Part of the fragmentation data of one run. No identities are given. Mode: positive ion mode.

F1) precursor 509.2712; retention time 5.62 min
107.9643 5.6
115.0480 5.3
125.0950 7.0
129.0547 6.7
136.0819 8.5
158.9651 7.9
181.1207 6.3
190.0811 5.3
192.0728 4.8
206.0544 8.9
209.0708 7.5
220.9292 7.6
221.1127 8.1
240.9556 5.4
245.0788 7.5
249.0831 4.5
288.9177 6.3
307.1215 2.9
309.1653 5.1
331.1153 5.1
349.0574 8.8
355.1820 6.7
367.0342 5.0
382.1483 2.5
398.2700 4.5
409.2632 9.2
419.1543 4.5
425.6538 5.4
425.9782 8.1
444.3189 3.5
502.9360 2.3
509.2703 100.0

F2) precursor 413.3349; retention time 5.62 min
61.0915 2.6
63.0420 2.3
91.8864 2.9
99.0451 5.7
102.9853 5.6
103.0340 3.9
104.0709 2.5
107.0896 2.3
115.0867 9.0
116.0749 7.8
117.0698 5.2
119.0837 100.0
119.1049 10.0
129.0592 5.9
133.0623 11.5
133.0899 6.2
135.0765 9.5
136.0821 7.6
148.0736 7.4
175.0706 10.3
189.1684 6.0
199.1089 4.3
208.1050 5.2
248.1166 4.2
258.8673 6.1
264.1939 6.2
276.9307 6.0
289.9674 6.8
291.0936 3.0
333.2518 4.3
334.1643 2.7
351.2248 5.5
354.2711 6.2
359.2972 7.0
378.3102 6.6
391.2355 7.0

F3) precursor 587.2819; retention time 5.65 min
107.9644 5.7
119.0898 8.9
135.0025 6.7
158.9565 4.2
173.0769 42.5
174.0839 6.4
175.0793 6.4
177.1360 4.2
221.9423 5.0
238.9519 5.1
269.1046 6.5
279.9131 6.5
288.9214 5.2
295.1137 3.3
305.1300 4.5
309.2565 6.3
331.1446 5.6
331.1880 3.2
350.8969 4.9
361.2392 4.2
385.1893 4.5
399.1526 4.5
400.1631 3.9
437.1923 100.0
438.1945 27.9
439.2010 8.7
440.3301 4.0
444.3697 6.3
521.1478 5.7
522.1388 4.5
538.1584 4.5
539.1331 4.7
540.1501 3.7
543.1006 4.5
547.3108 3.2
585.2547 4.7

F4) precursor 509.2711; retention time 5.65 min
79.9611 7.4
236.9288 9.7
238.9519 18.1
299.8928 8.4
303.8242 9.9
304.1192 11.7
306.0380 15.9
329.8421 11.7
351.9378 10.4
367.8624 13.4
371.1486 11.9
379.7635 6.2
382.9699 10.2
411.8565 9.4
419.2035 13.6
423.7879 7.7
435.8980 6.5
438.1947 8.9
439.1993 22.1
449.2369 9.4
489.3056 8.9
509.2686 100.0

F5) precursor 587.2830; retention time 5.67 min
47.9840 5.0
171.0911 5.8
173.0778 73.0
174.0883 4.7
174.1373 6.4
209.0769 8.3
245.0762 5.7
246.0305 4.1
247.0210 5.7
249.9418 4.2
253.1171 6.6
255.0427 4.9
288.9250 5.0
295.1182 5.2
306.9164 8.7
318.8889 5.1
332.9473 5.8
343.8386 6.5
350.8899 4.1
399.1649 5.6
437.1933 100.0
437.2587 6.1
438.1933 10.7
439.1905 6.8
440.2056 5.6
440.8321 4.9
443.8165 4.1
448.8199 4.4
456.0290 4.6
461.2587 5.0
500.7524 4.7
517.2077 4.4
529.2670 7.0
534.8124 4.2
585.2428 4.5
585.3665 4.6

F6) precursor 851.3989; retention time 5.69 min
107.9664 16.2
223.1832 12.8
226.9411 17.8
239.1702 11.0
243.9429 9.7
286.1000 8.6
288.9144 13.6
303.9038 8.4
304.9212 14.1
304.9872 10.5
356.9998 11.3
382.8684 10.5
421.2390 14.9
437.1911 100.0
437.2367 7.1
438.1926 20.4
439.2086 26.2
457.8873 9.2
464.8681 12.6
473.2473 6.0
478.2916 11.3
487.1680 4.7
511.8077 13.6
524.8615 9.4
538.7676 9.7
563.0947 12.6
578.2177 17.3
604.3391 7.3
613.3651 4.4
614.8644 17.0
632.0380 10.2
668.7973 12.3
674.9361 8.1
724.0543 11.8
734.4700 5.2
805.2838 15.7

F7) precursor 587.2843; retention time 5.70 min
107.9673 11.2
113.0691 11.5
123.0842 9.8
127.0773 12.4
172.9807 11.5
173.0772 71.2
201.1191 13.5
226.9542 9.3
285.1414 10.3
293.0698 10.3
299.1141 14.0
300.1097 11.9
302.2408 12.9
313.1639 11.0
314.1332 10.5
349.2322 13.5
350.8221 11.7
396.1757 12.9
412.8180 9.8
430.0215 8.4
434.0299 9.6
437.1927 100.0
437.2742 16.6
438.2006 40.2
439.1823 7.9
440.2006 11.5
453.2281 7.9
460.8476 11.2
475.2800 12.2
480.9110 11.7
497.2926 9.3
503.2084 14.5
515.2443 8.6
545.1196 10.5
585.2156 9.1
585.2465 12.6

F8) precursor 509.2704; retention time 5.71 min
59.0842 2.7
107.9661 6.1
135.0021 3.5
149.0970 4.1
165.1630 5.3
185.0425 3.7
186.9464 3.5
218.9217 3.5
220.9346 4.6
222.1047 2.8
238.9081 3.4
241.0199 3.0
259.0845 3.5
260.9361 3.0
266.8818 2.8
276.0928 3.0
288.9204 3.5
292.9430 3.7
310.8991 5.4
314.8983 2.6
319.1684 2.7
330.2929 3.3
347.2200 3.2
348.2204 3.0
355.2224 2.9
359.1379 3.0
361.1699 3.2
375.1071 3.2
396.2222 3.7
397.9593 3.7
402.9455 2.6
405.2940 2.8
406.2562 3.1
410.9025 3.2
507.2067 3.2
509.2707 100.0

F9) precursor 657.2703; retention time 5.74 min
123.1150 11.3
137.0566 12.2
160.0396 11.3
195.0687 11.0
199.9381 18.9
293.1718 17.2
295.1149 15.7
299.1105 14.5
300.1095 19.2
354.2710 11.0
357.1913 12.8
369.1570 17.2
379.1815 17.7
381.1514 22.1
382.1519 12.2
385.1418 26.7
422.8374 16.0
425.0009 21.2
437.1823 15.7
441.0442 15.4
449.1308 14.0
460.8686 14.8
464.7305 14.0
467.1966 22.4
471.1811 30.2
477.1559 18.0
488.8383 11.0
553.2215 18.6
553.2625 16.9
553.8057 11.6
559.2236 16.3
595.8265 11.9
636.3127 11.3
654.4378 12.5
655.2628 14.8
657.2665 100.0

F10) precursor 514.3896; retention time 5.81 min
103.0501 36.9
105.0656 29.8
109.1005 36.9
123.0400 41.1
132.0975 25.0
134.0946 100.0
135.0994 35.7
161.0938 60.1
170.0536 22.0
173.0775 26.2
203.0485 26.8
219.0274 29.2
226.9495 31.5
249.1803 20.8
318.9308 22.6
320.8708 29.2
331.2588 26.8
332.2727 35.1
334.8776 26.8
335.2200 39.9
347.2153 26.8
363.2791 23.2
369.1876 34.5
403.1340 31.0
410.8710 28.0
413.2574 51.2
416.8591 28.6
427.2481 25.6
430.2708 39.9
457.2612 40.5
462.9902 22.0
480.1951 31.0
487.1632 25.0
488.1697 26.2
489.1595 31.5
490.8204 22.6

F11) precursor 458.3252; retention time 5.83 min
105.0695 29.3
107.9621 9.1
132.0837 3.8
135.0485 3.7
146.0991 4.4
158.9612 4.3
168.9333 5.3
176.0566 4.1
201.1161 3.3
236.1509 8.8
238.1092 5.6
238.8561 3.7
241.1036 4.8
244.1680 100.0
244.9757 3.0
245.1724 10.9
245.2063 5.2
246.1994 5.0
247.1079 4.1
248.1320 2.9
248.9603 5.1
260.0981 4.6
264.9867 7.7
269.1270 3.0
308.1824 3.5
310.8715 6.4
318.3871 4.0
334.2367 3.2
338.1632 3.2
344.9012 5.5
344.9308 3.5
374.1753 2.9
399.3228 5.8
435.1081 3.6
440.2919 3.9
456.3421 7.1

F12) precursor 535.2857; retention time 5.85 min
129.0547 3.7
191.1060 5.2
201.0147 4.3
210.9571 3.2
211.1421 4.3
246.1174 3.1
253.1483 4.8
259.0658 3.1
262.9237 4.7
281.1462 2.8
297.1451 3.1
310.8789 4.6
311.2615 3.0
317.1848 4.0
318.7960 3.4
325.1310 2.7
330.9198 3.8
337.1104 3.5
340.9104 2.8
343.7790 4.7
351.1540 3.1
353.1670 3.9
355.2796 4.0
361.1746 4.7
373.2486 2.8
381.2113 2.9
406.2332 2.8
407.2285 3.5
421.0553 3.0
433.2591 2.8
473.3036 3.8
477.2867 4.3
479.2365 3.1
497.0619 3.5
506.1727 3.8
535.2859 100.0

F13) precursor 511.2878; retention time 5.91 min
104.1045 9.9
214.1430 11.0
217.1063 6.2
220.9353 5.9
223.0971 5.7
231.2105 10.9
239.1210 7.6
253.2085 7.6
259.0788 5.9
288.9280 6.8
298.8974 7.3
336.0152 4.3
348.8753 2.9
361.1823 6.5
361.2201 4.7
371.1408 5.3
373.8026 8.4
377.8034 5.9
384.2093 4.8
393.2064 2.5
399.0569 8.4
400.2227 3.1
406.8151 5.7
417.2619 7.9
445.0955 5.6
451.2003 8.2
453.3420 4.2
467.3217 5.7
474.2871 6.0
485.8161 5.1
492.3477 8.5
501.1882 5.9
504.5667 3.4
507.0688 4.8
511.2850 100.0

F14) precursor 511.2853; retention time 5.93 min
128.9898 12.4
168.9455 7.3
181.0600 12.6
220.9451 11.2
226.9613 11.7
235.1258 8.0
271.1599 12.6
289.0816 11.9
289.2542 15.6
337.1705 7.8
353.1949 13.1
364.7747 13.5
368.8685 8.0
368.9373 12.2
371.1808 10.8
376.8850 16.7
386.9271 12.6
387.0994 8.3
391.9030 8.3
403.1839 12.2
409.2894 13.5
431.2047 10.6
431.2337 8.3
437.2097 10.8
443.1557 9.2
453.1958 4.6
478.1894 6.9
487.1528 11.9
496.1639 6.9
509.2065 8.3
509.3054 7.6
511.2869 100.0

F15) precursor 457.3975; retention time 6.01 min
95.0882 9.7
105.0721 8.7
107.0830 9.5
111.1178 8.1
112.0738 17.0
114.0530 9.9
116.0697 100.0
128.9528 11.1
130.0808 8.6
158.0801 61.2
158.9637 8.4
159.0867 17.0
162.1234 9.7
170.1131 8.4
175.1425 20.5
217.1558 9.1
242.9178 8.6
247.2549 7.8
273.0327 8.3
282.2748 8.6
298.0717 12.6
300.1610 8.9
336.3284 13.7
354.3354 12.2
357.2850 8.3
365.0499 10.2
380.3114 31.8
381.3191 24.3
398.3265 81.7
398.3846 9.1
399.3321 23.4
403.1417 8.7
413.4064 9.2
419.1944 8.4
455.2638 11.3
457.3970 92.0

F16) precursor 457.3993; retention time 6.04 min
95.0825 8.8
104.1075 8.0
109.1088 9.1
112.0742 15.4
114.0562 7.9
116.0298 8.2
116.0690 63.7
117.0721 16.2
121.1028 10.0
131.0018 10.2
140.0741 8.2
158.0796 46.0
159.0857 9.1
181.1581 9.6
191.0288 8.0
209.2607 10.7
237.1430 8.6
241.2738 10.3
254.1054 8.3
265.2592 14.5
282.2785 9.1
304.0945 9.3
305.0150 10.8
311.1911 10.7
336.3215 13.1
354.3273 8.6
355.1290 8.3
367.1561 8.2
370.8492 12.5
380.3177 34.3
381.3262 11.4
381.3365 15.4
398.3326 45.8
399.3284 21.4
401.2742 9.1
457.3999 100.0

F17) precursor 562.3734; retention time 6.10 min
104.1063 83.7
115.0755 46.5
132.1042 57.0
173.0144 61.6
220.9374 60.5
221.9328 55.8
224.9792 55.8
226.9508 89.5
228.1456 59.3
236.1415 58.1
239.2067 70.9
272.9307 86.0
288.9279 76.7
289.9262 52.3
293.1783 52.3
296.8873 66.2
296.9353 100.0
303.1612 52.3
303.2259 86.0
321.8872 61.6
364.8064 51.2
373.1133 45.3
391.2388 67.5
396.1829 45.3
413.2541 46.5
420.2829 67.5
449.3201 77.9
451.4995 65.1
453.1927 46.5
462.8569 45.3
493.3540 46.5
505.2721 58.1
559.3265 51.2
559.3736 63.9
560.3201 62.8
562.3748 67.5

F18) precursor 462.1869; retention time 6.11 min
98.0960 10.7
107.0809 9.0
109.1024 10.1
118.0796 9.9
123.0354 10.7
123.1181 7.9
128.0999 9.9
136.1586 8.9
141.9764 9.9
169.9717 17.5
170.9734 7.8
182.1548 13.0
187.9818 100.0
188.9816 9.2
189.9728 12.0
189.9957 11.2
190.9818 9.2
206.0626 11.8
220.9319 7.5
227.1127 9.2
236.1538 12.0
263.8862 9.0
281.0403 42.8
282.0444 19.9
283.0410 8.5
300.9303 8.4
309.1788 7.9
321.2128 10.6
324.9121 7.8
341.2149 9.5
349.1128 9.2
356.2174 8.4
364.1872 7.9
391.2113 8.7
403.1979 8.1
452.7099 7.6

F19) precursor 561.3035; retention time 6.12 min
104.1053 9.2
107.9662 13.1
121.0960 10.9
132.0974 13.6
160.9749 4.7
210.0817 8.4
220.9356 25.7
226.9568 11.1
256.9165 13.4
261.1840 14.4
269.1693 12.1
282.9104 14.6
288.9238 7.9
289.8754 5.2
325.1197 10.9
335.1468 14.4
339.1996 13.6
340.8878 7.9
348.8523 14.4
350.8891 9.2
355.1477 9.9
401.2816 14.1
402.1871 10.4
406.2766 6.2
433.2086 8.7
437.1860 12.1
448.2451 6.4
501.2896 9.9
507.9779 11.6
522.2830 6.9
523.0656 5.2
539.9407 6.7
554.7000 5.7
559.3455 10.6
559.5949 6.4
561.3033 100.0

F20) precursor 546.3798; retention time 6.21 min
119.0870 8.4
201.1295 8.1
206.1621 9.2
223.1555 8.9
226.9472 7.4
233.0682 6.6
233.1017 6.9
263.0457 7.2
272.7492 6.2
275.2001 6.8
289.1466 6.5
300.8363 6.0
304.2039 8.4
306.2085 8.0
312.1631 8.0
322.2222 6.5
347.9302 7.4
358.8771 7.5
361.2789 6.9
367.0631 8.3
375.1371 6.0
376.8816 6.6
379.0212 6.9
401.0972 9.2
409.8656 7.7
429.1369 6.3
437.1141 6.2
441.2924 11.1
442.2950 8.4
450.2645 7.5
453.0645 7.2
482.9802 10.8
483.8857 6.5
528.7647 6.2
542.5785 7.5
546.3752 100.0

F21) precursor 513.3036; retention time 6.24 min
107.9848 4.2
121.1004 14.9
205.0781 14.1
241.0755 15.7
249.1422 13.6
259.0685 7.1
263.0074 10.5
273.2036 13.9
292.9022 11.5
307.0162 11.5
310.9062 11.3
313.1773 9.9
315.2446 10.2
321.1448 14.9
325.2307 8.9
335.2486 16.0
351.2427 8.4
353.1363 14.1
364.2819 9.2
365.1789 12.3
376.2992 12.3
397.1935 11.0
416.3629 4.7
418.8641 11.8
420.9073 10.5
428.2148 12.3
435.9341 10.2
436.2334 8.6
451.1062 11.0
466.3658 9.4
492.8014 8.6
504.7621 6.5
513.3019 100.0

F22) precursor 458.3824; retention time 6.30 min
97.0995 7.7
105.0544 4.6
111.1164 3.4
112.1193 4.6
144.1024 13.2
146.1216 2.1
196.0578 4.2
203.9382 3.2
211.0448 4.8
212.9457 4.5
236.1415 5.7
248.9649 3.3
251.1585 3.2
274.9211 2.9
275.1663 4.7
280.8806 4.2
347.1430 3.4
351.1407 3.6
357.1669 3.8
380.1103 4.3
385.3392 3.8
387.2599 3.0
395.0652 4.3
403.2841 3.1
412.2056 5.0
438.7966 2.0
456.3193 1.9
456.5277 1.6
456.7063 2.1
458.3874 100.0

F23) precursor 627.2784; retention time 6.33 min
107.0832 15.7
158.9541 17.4
200.9500 13.4
220.9295 12.8
269.9510 13.1
288.9207 12.8
316.9583 14.8
351.1357 13.4
359.2222 26.5
379.9149 15.1
392.8674 14.8
408.1653 16.0
413.8462 13.4
422.8340 14.0
473.7935 15.7
477.2611 13.4
495.2714 15.7
533.2560 28.2
534.2755 18.0
538.2468 43.6
538.2923 14.0
539.2732 100.0
540.2679 56.1
542.2709 14.5
550.2707 12.8
564.2491 13.1
565.2845 22.1
583.2898 15.1
587.3612 13.7
592.2557 20.1
609.2725 84.6
609.3651 14.5
610.2695 37.2
610.4548 14.0
611.2772 27.0
627.2783 81.1

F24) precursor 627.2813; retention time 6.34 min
107.9640 8.1
127.0722 11.0
158.9635 8.5
185.0978 8.5
199.1449 13.3
220.1425 9.1
252.9671 9.1
267.9329 10.8
290.1496 8.3
300.9196 8.1
357.1416 10.4
399.8910 8.9
435.9214 8.3
467.2427 8.5
495.2670 12.4
512.1664 10.4
533.2474 10.1
534.2209 10.6
536.2361 17.4
538.2583 30.4
539.0710 8.7
539.2618 62.1
540.2638 15.1
541.2653 9.3
545.1413 11.0
563.2422 8.3
565.2910 16.8
583.3023 9.3
591.2703 11.0
593.2629 9.3
609.2657 72.7
609.8688 11.8
610.2693 27.9
610.3555 9.1
612.2675 8.7
627.2803 100.0

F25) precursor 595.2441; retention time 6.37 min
107.9673 15.4
164.9306 15.7
165.0865 14.2
173.1010 17.9
192.1720 14.2
198.9796 15.4
221.0415 14.2
228.1530 25.9
230.1441 27.1
246.9640 15.7
264.9720 16.0
282.9815 34.2
283.0062 20.2
300.9961 12.5
313.2129 16.2
331.2599 14.5
339.1852 12.8
357.0182 11.7
370.2436 18.8
375.0147 13.7
386.2283 11.7
391.9323 13.1
437.2404 13.4
438.2314 12.5
455.2630 14.2
457.4057 12.0
468.1862 12.0
480.2212 12.8
491.3098 17.1
491.9894 13.1
494.1814 12.0
510.8575 12.0
523.2617 16.8
537.1191 12.5
561.2443 18.2
595.2429 100.0

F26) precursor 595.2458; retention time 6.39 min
109.1029 9.9
117.0701 11.7
124.9929 9.9
135.0582 11.3
140.0627 11.0
144.9831 10.4
147.1189 8.7
158.9643 15.1
161.1296 12.6
183.1086 12.3
190.0733 8.4
214.9188 13.8
225.1235 11.0
230.1560 8.7
231.1565 9.9
246.9553 8.9
264.9630 20.6
282.9786 10.6
283.9804 10.8
284.9673 8.7
288.9353 11.0
290.1240 8.9
300.9818 10.0
331.2320 9.3
331.2646 10.0
359.0416 9.5
370.2310 9.9
375.0395 9.9
385.8307 8.9
390.9098 8.7
418.8375 8.6
455.2645 17.7
533.3821 8.7
535.2298 9.7
577.2260 14.1
595.2527 100.0

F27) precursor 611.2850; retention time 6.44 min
142.0998 5.5
143.9683 4.5
291.1339 6.6
304.9103 5.4
318.2130 5.3
330.0582 5.5
341.9064 5.0
345.8184 8.4
347.2149 5.4
373.9481 7.0
381.2340 4.5
422.2724 6.9
423.1849 4.9
435.1581 6.3
469.3580 5.5
481.2988 4.5
494.2546 5.5
518.2158 5.8
537.2490 6.0
538.2459 13.2
539.2418 7.7
540.2742 6.8
546.6486 5.5
547.2072 6.0
548.0781 5.1
552.2729 7.5
553.2620 6.4
564.8378 4.6
565.2709 10.3
566.2805 5.8
567.2889 17.2
568.3176 8.6
569.2784 7.2
580.2764 8.8
594.3355 5.4
611.2842 100.0

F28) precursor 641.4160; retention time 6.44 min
125.0952 28.7
158.1017 25.6
163.1055 26.9
169.0990 28.7
187.1126 24.2
189.1217 26.9
197.0974 31.4
197.1259 31.8
204.1587 33.2
211.1504 24.2
217.1499 27.8
221.1301 25.1
221.1593 100.0
223.1569 25.6
227.1756 23.3
231.1103 25.6
233.1266 24.7
237.1469 26.5
249.1581 25.1
286.1938 24.7
309.2173 25.6
317.2303 25.6
323.2003 41.7
345.2117 23.3
355.2453 23.8
382.8484 26.5
407.2721 24.2
469.9230 26.5
482.1637 23.8
549.3517 47.1
551.3657 36.8
564.3696 25.1
565.1453 26.5
569.3592 23.3
603.1988 24.2
641.4105 28.2

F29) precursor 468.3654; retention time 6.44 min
105.0660 15.7
115.0734 13.7
134.0995 8.3
153.9971 26.3
158.9637 5.3
168.9289 18.7
225.1405 10.7
227.1698 13.3
277.1887 11.0
284.9192 14.0
288.9816 16.3
304.9069 11.7
321.2271 10.7
332.8990 20.7
345.0934 20.7
347.2484 13.7
352.8636 20.0
353.0617 17.3
359.1458 21.3
363.8455 11.0
365.3039 48.0
366.3095 15.0
367.2358 5.7
377.2807 7.7
378.0039 10.0
381.2959 100.0
382.1555 6.3
382.3095 39.0
383.1483 15.0
385.0869 5.3
394.3230 16.3
395.3318 18.7
397.2850 14.7
401.2219 16.0
438.1687 17.3

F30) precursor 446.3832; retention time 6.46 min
90.9766 4.7
101.0576 3.3
107.0171 4.5
107.9642 1.5
131.0701 1.8
131.0860 3.8
144.0997 4.3
158.9615 4.2
162.1115 6.0
166.0930 7.4
176.9317 4.3
188.9137 3.1
191.0727 4.5
193.0502 6.0
204.1217 5.5
206.9264 6.1
215.0552 4.6
236.1325 4.9
244.1042 4.4
250.9299 2.7
251.0876 4.6
252.9485 4.5
279.9691 2.6
303.1094 4.3
326.9381 4.6
337.2123 6.6
337.2708 3.8
339.1630 4.7
362.2453 3.6
373.3442 3.1
391.1956 3.5
408.1241 4.5
429.2784 3.9
443.0942 1.7
443.2827 1.5
446.3833 100.0

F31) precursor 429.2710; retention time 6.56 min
111.0455 5.1
119.0048 3.8
121.1004 4.2
128.0706 3.3
158.9611 3.8
167.0638 5.3
180.1333 3.0
193.1414 3.6
201.9154 4.3
204.9157 3.7
223.1641 4.5
228.1005 2.9
229.9015 3.8
244.0916 3.4
256.9268 3.6
265.0643 4.8
272.1195 12.8
281.9337 3.3
284.8687 3.2
290.1708 21.0
291.1734 5.6
295.1033 3.7
303.9171 2.9
311.2960 5.1
328.8010 3.4
332.9170 3.7
363.2571 4.4
365.1752 4.8
368.8774 3.7
371.1552 3.0
373.2094 3.6
374.1134 3.8
374.2212 3.7
386.2631 3.7
397.2527 3.7
429.2712 100.0

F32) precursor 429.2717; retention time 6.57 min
107.9602 4.9
111.0425 5.6
128.0686 5.1
133.0257 11.3
135.1181 5.8
140.1401 6.9
158.9604 7.1
162.0907 7.1
177.0883 6.0
202.0545 5.4
222.1735 4.7
226.9513 3.6
227.9087 6.3
259.0564 5.6
272.1230 26.1
276.0109 4.1
277.1594 4.8
290.1743 26.9
291.1777 4.8
292.1746 6.3
311.2897 5.7
315.0759 5.4
318.9809 5.3
333.1684 4.6
347.2417 4.6
361.2390 5.1
365.1571 6.5
372.2190 4.0
381.1609 3.5
389.1600 4.4
397.2426 9.0
398.2442 5.6
400.9277 4.0
427.2569 5.8
427.3021 5.1
429.2693 100.0

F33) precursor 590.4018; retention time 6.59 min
104.1052 21.2
109.1006 9.5
123.0511 10.5
132.1045 9.3
158.9715 7.9
174.0845 7.2
220.8584 9.8
228.1762 7.2
231.1077 9.5
263.2438 5.6
269.8821 7.9
324.8835 5.6
349.2398 7.4
351.8668 6.3
371.1753 8.1
382.8724 7.2
389.1953 6.7
392.1693 8.1
400.7046 5.6
401.1190 5.6
414.8830 8.8
434.2457 5.8
436.3135 7.7
450.8961 8.9
482.8641 9.1
482.8947 12.4
509.2761 10.2
523.2579 7.4
525.2903 8.2
531.3331 6.1
538.7817 5.8
542.1361 7.2
546.4031 10.0
580.2487 8.1
584.6484 6.3
590.4030 100.0

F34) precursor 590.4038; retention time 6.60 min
104.1068 35.8
132.1045 11.2
134.1023 15.5
171.1064 14.9
191.0235 21.3
213.0842 14.9
215.1080 17.2
224.1595 16.2
242.1403 10.1
249.0078 15.2
249.1554 19.3
304.9560 23.3
307.1844 17.6
318.9417 11.2
343.2663 13.9
349.1913 10.8
350.8893 11.2
354.8484 14.2
354.8896 12.2
359.1200 13.5
360.8567 19.3
394.9012 12.5
396.4650 19.6
412.9435 17.6
421.1533 13.5
422.8909 15.9
426.1714 14.5
436.2427 13.5
455.2168 9.8
459.1744 18.6
463.1363 9.8
476.8303 10.5
480.8631 12.8
507.3331 19.9
532.2234 18.9
590.4031 100.0

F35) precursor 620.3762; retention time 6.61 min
131.0498 33.1
134.0848 32.8
135.0889 16.4
144.0617 14.3
162.0806 20.1
189.8836 11.5
190.0689 100.0
191.1445 16.7
194.9383 20.7
226.9452 12.2
228.1551 14.6
261.9183 14.6
262.9162 12.2
273.1451 13.7
277.1759 12.5
278.9381 16.4
293.0528 11.5
315.0370 12.2
333.2047 14.0
354.8934 11.2
357.0901 10.3
360.8646 12.2
379.0965 16.7
387.1954 15.5
431.8683 11.9
440.8188 10.9
451.2214 12.8
515.3212 22.2
538.3059 12.8
541.3300 10.3
560.3491 11.9
561.3204 11.9
570.7429 15.8
581.2558 13.1
586.8351 14.9
604.3833 14.3

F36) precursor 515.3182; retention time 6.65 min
174.9574 6.2
175.1127 7.0
181.0913 5.7
218.0751 9.9
239.0533 5.4
246.9174 4.8
249.0988 3.8
249.1491 5.1
250.1365 5.4
277.1494 5.2
283.2525 6.5
293.1584 4.7
305.8603 5.4
365.2102 6.4
370.0412 5.4
395.1979 5.4
400.8639 3.6
415.0938 4.7
420.3165 4.9
427.8905 5.2
431.3433 8.7
438.4778 4.3
444.2100 7.3
455.1574 8.7
455.3060 6.0
455.7350 3.4
510.9077 3.9
511.1551 7.5
512.2897 5.1
512.3347 6.5
512.8078 5.6
513.2811 6.2
513.3713 5.1
513.6238 6.5
513.8134 5.8
515.3183 100.0

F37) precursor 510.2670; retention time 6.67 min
104.1074 4.4
141.0567 6.3
155.0090 5.4
155.1107 5.2
177.0193 4.3
195.0187 3.8
210.1079 5.9
221.1451 5.1
227.1910 3.9
236.9199 4.6
240.1005 5.5
249.1772 5.6
277.1790 4.5
278.1042 4.7
291.2327 4.7
299.1553 4.0
309.1266 4.1
310.1650 15.4
312.1729 5.1
327.0355 4.5
340.2974 3.9
341.1638 4.0
350.1624 5.7
362.8860 3.9
375.1772 4.6
375.2427 4.3
380.8032 4.6
397.2100 7.5
399.2474 5.7
403.0582 3.8
419.6635 6.7
463.8472 4.7
473.2773 3.8
490.3709 4.8
507.7766 4.3
510.2657 100.0

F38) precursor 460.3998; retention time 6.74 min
105.0705 2.9
136.0639 2.7
144.1026 2.7
159.0070 3.6
163.0757 3.1
167.9816 2.5
170.1190 3.1
194.9331 3.9
207.1019 1.9
211.0934 3.4
226.8258 2.1
229.9900 1.6
236.1395 2.9
239.1215 3.5
245.1168 4.7
251.1043 3.4
256.8992 5.6
278.1449 2.7
288.9151 3.5
300.1621 2.9
301.9301 1.9
310.0485 3.3
344.8877 3.1
349.1921 3.1
354.8754 2.9
375.2400 3.0
393.2072 3.3
395.2423 2.4
401.2713 3.5
406.7437 3.0
411.6552 1.5
415.2934 2.9
443.2719 1.4
457.2838 1.6
457.5307 2.1
460.3992 100.0

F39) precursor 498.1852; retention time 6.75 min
133.0650 22.6
135.0050 16.4
158.9660 16.4
188.1083 16.7
192.0096 22.9
193.0814 11.3
205.0676 13.1
205.1959 14.0
209.2584 8.3
220.9387 13.4
227.1047 11.0
230.9266 11.9
236.1517 13.7
258.1902 23.5
271.3068 11.9
290.8906 10.1
296.1826 20.5
317.0544 13.1
319.0455 8.6
331.2284 11.9
362.2845 15.2
363.2701 7.4
410.4891 6.8
411.2193 9.5
414.6893 8.6
415.3907 6.0
415.7681 7.7
416.8929 6.0
421.3135 14.3
462.2896 8.6
478.2448 11.0
483.3856 11.3
485.7513 11.3
496.2485 12.5
496.3267 14.9
498.1844 100.0

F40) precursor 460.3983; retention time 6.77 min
103.0385 3.5
130.0925 6.9
144.1000 11.5
162.1086 6.7
173.0726 6.1
184.9037 3.6
190.1389 5.9
236.1533 3.9
238.9274 4.3
266.8763 6.9
274.8650 4.8
287.1920 6.3
290.8326 6.6
302.1512 3.8
324.8981 3.4
326.2304 6.4
334.2266 5.3
386.3660 4.2
392.8477 4.9
394.8581 3.4
399.1686 4.4
399.2084 3.7
400.2429 5.3
403.2707 3.1
415.1509 2.9
426.8336 4.5
435.1465 4.8
441.2707 3.1
442.3918 2.4
458.2499 5.1
458.4672 3.7
460.4009 100.0

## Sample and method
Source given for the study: Scleractinia
Acquired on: maXis
Preparation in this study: Scrapings from ARMS units extracted and analysed by LC-MS/MS on a Bruker maXis qTOF.
Material: ARMS unit scrapings
Setting: coral reef with pH gradient, Papua New Guinea
Method: maXis qTOF LC-MS
Project: Papua New Guinea pH gradient ARMS
